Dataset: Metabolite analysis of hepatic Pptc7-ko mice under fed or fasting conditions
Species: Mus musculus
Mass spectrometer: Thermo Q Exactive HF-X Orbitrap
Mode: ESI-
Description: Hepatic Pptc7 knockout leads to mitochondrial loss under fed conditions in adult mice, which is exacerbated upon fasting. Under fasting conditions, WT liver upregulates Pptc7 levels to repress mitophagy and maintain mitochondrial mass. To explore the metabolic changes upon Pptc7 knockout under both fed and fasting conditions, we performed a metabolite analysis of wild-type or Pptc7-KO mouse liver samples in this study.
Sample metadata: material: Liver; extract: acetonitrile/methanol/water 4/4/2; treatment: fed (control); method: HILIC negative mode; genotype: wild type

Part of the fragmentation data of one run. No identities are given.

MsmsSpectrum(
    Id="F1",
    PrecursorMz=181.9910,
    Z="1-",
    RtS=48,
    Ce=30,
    peak_list=[(118.029,8),(138.055,58),(181.991,1000)]
)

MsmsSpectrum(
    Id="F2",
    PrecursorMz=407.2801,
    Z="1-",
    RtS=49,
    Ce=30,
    peak_list=[(59.013,29),(61.987,11),(96.959,9),(112.985,8),(271.082,7),(299.201,5),(322.047,5),(325.184,6),(389.256,9),(407.280,1000)]
)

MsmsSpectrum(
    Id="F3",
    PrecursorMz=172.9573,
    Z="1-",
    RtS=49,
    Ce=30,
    peak_list=[(154.947,1000),(172.957,135)]
)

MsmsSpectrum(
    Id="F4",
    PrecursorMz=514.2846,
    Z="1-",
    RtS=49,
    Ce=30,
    peak_list=[(514.284,1000)]
)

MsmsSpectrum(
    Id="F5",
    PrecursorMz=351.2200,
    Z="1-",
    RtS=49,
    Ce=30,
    peak_list=[(96.959,534),(171.950,62),(172.958,105),(227.003,102),(255.233,538),(269.045,257),(269.212,63),(271.050,69),(271.062,59),(351.217,1000)]
)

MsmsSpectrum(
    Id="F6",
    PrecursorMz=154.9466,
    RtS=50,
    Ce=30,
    peak_list=[(59.013,1000),(136.936,25),(154.947,406)]
)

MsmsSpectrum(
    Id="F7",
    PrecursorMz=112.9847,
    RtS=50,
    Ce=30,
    peak_list=[(68.995,1000),(112.985,73)]
)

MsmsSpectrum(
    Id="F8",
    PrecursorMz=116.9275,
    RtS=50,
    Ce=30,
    peak_list=[(73.028,7),(99.925,106),(116.928,1000)]
)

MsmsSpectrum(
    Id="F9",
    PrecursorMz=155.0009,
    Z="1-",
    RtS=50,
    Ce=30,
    peak_list=[(59.013,1000),(136.936,28)]
)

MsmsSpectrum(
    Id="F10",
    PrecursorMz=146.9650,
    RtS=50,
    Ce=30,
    peak_list=[(57.975,261),(61.987,1000),(146.965,26)]
)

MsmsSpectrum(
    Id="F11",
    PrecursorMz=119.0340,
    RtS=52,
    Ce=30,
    peak_list=[(53.939,265),(59.013,1000),(61.987,795),(101.923,440)]
)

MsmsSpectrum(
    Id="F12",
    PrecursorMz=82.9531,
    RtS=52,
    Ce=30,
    peak_list=[(66.958,34),(82.953,1000)]
)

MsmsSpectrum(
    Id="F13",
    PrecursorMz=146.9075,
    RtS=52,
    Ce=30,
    peak_list=[(57.975,372),(61.987,1000),(146.908,648)]
)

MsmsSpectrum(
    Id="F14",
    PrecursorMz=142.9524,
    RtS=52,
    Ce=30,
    peak_list=[(51.919,21),(53.031,21),(57.975,1000),(59.013,52),(61.017,22),(61.987,36),(93.897,24),(99.008,28),(99.081,25)]
)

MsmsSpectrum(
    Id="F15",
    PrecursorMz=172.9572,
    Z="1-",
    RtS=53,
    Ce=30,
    peak_list=[(154.947,1000),(172.957,140)]
)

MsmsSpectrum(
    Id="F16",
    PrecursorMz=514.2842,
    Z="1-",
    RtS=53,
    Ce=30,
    peak_list=[(61.987,7),(514.285,1000)]
)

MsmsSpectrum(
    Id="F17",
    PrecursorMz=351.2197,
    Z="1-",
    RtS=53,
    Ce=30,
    peak_list=[(96.959,1000),(122.975,62),(171.950,144),(172.958,230),(173.961,44),(255.233,238),(269.046,386),(271.062,915),(274.881,46),(351.219,469)]
)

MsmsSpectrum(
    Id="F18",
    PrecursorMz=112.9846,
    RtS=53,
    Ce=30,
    peak_list=[(68.995,1000),(112.985,76)]
)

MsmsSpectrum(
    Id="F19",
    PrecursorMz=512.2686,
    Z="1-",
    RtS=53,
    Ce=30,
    peak_list=[(414.833,7),(434.806,10),(512.269,1000)]
)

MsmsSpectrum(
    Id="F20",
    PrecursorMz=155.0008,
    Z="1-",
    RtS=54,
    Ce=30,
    peak_list=[(58.983,22),(59.013,1000),(136.936,23)]
)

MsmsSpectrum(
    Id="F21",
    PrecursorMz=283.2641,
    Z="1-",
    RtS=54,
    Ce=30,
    peak_list=[(59.013,7),(96.959,6),(283.264,1000)]
)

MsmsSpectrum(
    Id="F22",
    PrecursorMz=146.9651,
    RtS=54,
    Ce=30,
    peak_list=[(57.975,311),(61.956,25),(61.987,1000),(146.965,30)]
)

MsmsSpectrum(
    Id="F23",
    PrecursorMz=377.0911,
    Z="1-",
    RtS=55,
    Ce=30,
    peak_list=[(61.987,1000),(96.959,374),(252.128,202),(274.881,617),(277.876,191),(292.891,479),(295.887,121),(298.118,205),(314.873,264),(317.869,260)]
)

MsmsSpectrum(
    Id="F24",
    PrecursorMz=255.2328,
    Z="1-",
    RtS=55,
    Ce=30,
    peak_list=[(154.947,162),(172.957,169),(176.929,13),(194.939,25),(236.895,9),(255.233,1000)]
)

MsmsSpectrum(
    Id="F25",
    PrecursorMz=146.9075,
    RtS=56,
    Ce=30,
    peak_list=[(57.975,307),(61.987,1000),(146.908,476)]
)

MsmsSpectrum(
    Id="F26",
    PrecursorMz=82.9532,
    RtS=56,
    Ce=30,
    peak_list=[(66.958,40),(82.953,1000)]
)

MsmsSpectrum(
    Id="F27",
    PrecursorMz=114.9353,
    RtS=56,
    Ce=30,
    peak_list=[(68.995,6),(97.930,5),(114.935,1000)]
)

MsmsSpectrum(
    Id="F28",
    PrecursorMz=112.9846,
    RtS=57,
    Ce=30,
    peak_list=[(68.995,1000),(112.985,70)]
)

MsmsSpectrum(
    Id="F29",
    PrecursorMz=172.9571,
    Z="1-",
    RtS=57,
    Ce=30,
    peak_list=[(154.947,1000),(172.957,142)]
)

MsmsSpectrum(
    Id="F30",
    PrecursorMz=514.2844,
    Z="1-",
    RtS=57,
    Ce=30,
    peak_list=[(514.284,1000)]
)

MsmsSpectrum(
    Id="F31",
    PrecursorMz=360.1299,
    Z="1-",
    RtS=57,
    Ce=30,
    peak_list=[(61.987,1000),(277.888,22),(333.185,38)]
)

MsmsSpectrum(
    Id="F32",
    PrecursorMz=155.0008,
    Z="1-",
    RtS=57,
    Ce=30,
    peak_list=[(59.013,1000),(136.936,24)]
)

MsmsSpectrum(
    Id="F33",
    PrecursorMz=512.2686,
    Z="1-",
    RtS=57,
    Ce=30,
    peak_list=[(511.519,5),(512.269,1000)]
)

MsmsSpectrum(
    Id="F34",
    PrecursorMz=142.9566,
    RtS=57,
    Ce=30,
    peak_list=[(57.981,43),(59.013,129),(61.017,84),(61.987,218),(64.977,44),(124.987,44),(142.957,1000)]
)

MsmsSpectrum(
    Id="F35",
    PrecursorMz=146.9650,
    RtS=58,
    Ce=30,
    peak_list=[(57.975,210),(61.987,1000),(146.965,20)]
)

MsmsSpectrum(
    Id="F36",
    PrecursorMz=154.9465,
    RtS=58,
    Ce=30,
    peak_list=[(59.013,1000),(136.936,21),(154.947,412)]
)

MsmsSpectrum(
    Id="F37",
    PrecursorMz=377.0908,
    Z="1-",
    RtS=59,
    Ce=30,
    peak_list=[(61.987,1000),(96.959,642),(124.006,172),(252.127,213),(274.881,487),(277.876,181),(292.891,248),(298.117,255),(314.873,368),(317.869,224)]
)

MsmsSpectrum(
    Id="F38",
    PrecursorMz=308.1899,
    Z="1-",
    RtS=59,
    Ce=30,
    peak_list=[(61.987,188),(96.959,51),(134.046,33),(308.190,1000)]
)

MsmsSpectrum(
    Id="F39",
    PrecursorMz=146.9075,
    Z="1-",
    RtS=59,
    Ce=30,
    peak_list=[(57.975,328),(61.987,1000),(146.908,579)]
)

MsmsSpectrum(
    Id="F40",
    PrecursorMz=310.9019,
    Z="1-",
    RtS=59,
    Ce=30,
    peak_list=[(232.924,24),(274.881,1000),(292.892,561)]
)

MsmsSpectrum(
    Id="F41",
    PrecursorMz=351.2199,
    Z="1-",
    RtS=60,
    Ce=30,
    peak_list=[(61.987,44),(96.959,539),(171.950,53),(172.958,131),(255.233,283),(271.062,177),(274.881,41),(292.891,38),(332.843,36),(351.218,1000)]
)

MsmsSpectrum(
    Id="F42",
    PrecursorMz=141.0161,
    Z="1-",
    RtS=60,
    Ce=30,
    peak_list=[(59.013,1000),(109.850,23),(141.020,243)]
)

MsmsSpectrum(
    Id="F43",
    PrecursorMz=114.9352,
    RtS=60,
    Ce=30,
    peak_list=[(114.856,13),(114.913,6),(114.935,1000),(115.012,5),(115.018,6)]
)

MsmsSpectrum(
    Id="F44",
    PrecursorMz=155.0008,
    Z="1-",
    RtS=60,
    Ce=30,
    peak_list=[(59.013,1000),(136.936,23)]
)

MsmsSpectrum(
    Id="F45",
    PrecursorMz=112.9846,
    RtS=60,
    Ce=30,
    peak_list=[(68.995,1000),(112.985,79)]
)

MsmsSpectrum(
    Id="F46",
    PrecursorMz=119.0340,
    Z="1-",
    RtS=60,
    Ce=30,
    peak_list=[(61.987,267),(77.039,220),(79.929,81),(79.956,1000),(81.952,114),(106.990,86)]
)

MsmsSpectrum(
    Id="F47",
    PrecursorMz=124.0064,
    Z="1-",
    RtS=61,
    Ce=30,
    peak_list=[(79.956,108),(96.959,1000),(124.006,256)]
)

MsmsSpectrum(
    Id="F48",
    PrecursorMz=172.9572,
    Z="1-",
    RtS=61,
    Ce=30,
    peak_list=[(154.947,1000),(172.957,139)]
)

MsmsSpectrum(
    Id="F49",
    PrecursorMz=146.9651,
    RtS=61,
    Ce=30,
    peak_list=[(57.975,373),(61.987,1000),(146.965,28)]
)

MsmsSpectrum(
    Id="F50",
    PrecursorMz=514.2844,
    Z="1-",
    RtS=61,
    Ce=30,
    peak_list=[(514.285,1000)]
)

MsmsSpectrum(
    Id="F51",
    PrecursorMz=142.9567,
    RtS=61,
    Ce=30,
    peak_list=[(59.013,167),(61.987,84),(99.044,70),(102.933,55),(124.987,58),(142.957,1000)]
)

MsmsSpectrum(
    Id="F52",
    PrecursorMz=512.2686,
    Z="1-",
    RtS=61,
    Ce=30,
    peak_list=[(434.807,6),(512.269,1000)]
)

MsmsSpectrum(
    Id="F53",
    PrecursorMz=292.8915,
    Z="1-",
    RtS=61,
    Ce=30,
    peak_list=[(232.924,196),(274.881,1000),(292.891,237)]
)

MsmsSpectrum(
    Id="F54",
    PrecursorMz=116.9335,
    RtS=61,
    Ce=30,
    peak_list=[(73.028,7),(99.925,137),(116.933,1000)]
)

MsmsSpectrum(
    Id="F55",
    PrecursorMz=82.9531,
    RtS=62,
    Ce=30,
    peak_list=[(66.958,35),(82.953,1000)]
)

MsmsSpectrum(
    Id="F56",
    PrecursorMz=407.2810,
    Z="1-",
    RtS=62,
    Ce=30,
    peak_list=[(59.013,7),(61.987,14),(243.103,8),(325.184,7),(407.280,1000)]
)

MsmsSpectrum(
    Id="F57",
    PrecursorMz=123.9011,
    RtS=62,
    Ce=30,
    peak_list=[(79.956,11),(96.959,11),(123.901,1000)]
)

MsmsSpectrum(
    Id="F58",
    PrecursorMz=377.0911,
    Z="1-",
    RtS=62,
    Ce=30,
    peak_list=[(61.987,1000),(96.959,754),(124.006,176),(274.881,543),(277.877,248),(292.892,372),(295.888,176),(298.112,290),(314.873,449),(317.870,271)]
)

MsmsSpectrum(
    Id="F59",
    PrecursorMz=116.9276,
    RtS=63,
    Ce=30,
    peak_list=[(99.925,102),(116.928,1000)]
)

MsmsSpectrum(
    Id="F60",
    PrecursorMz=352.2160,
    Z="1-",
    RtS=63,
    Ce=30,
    peak_list=[(61.987,126),(96.959,382),(255.233,1000),(269.212,71),(269.249,67),(271.062,179),(271.097,171),(274.880,161),(292.891,154),(332.845,127)]
)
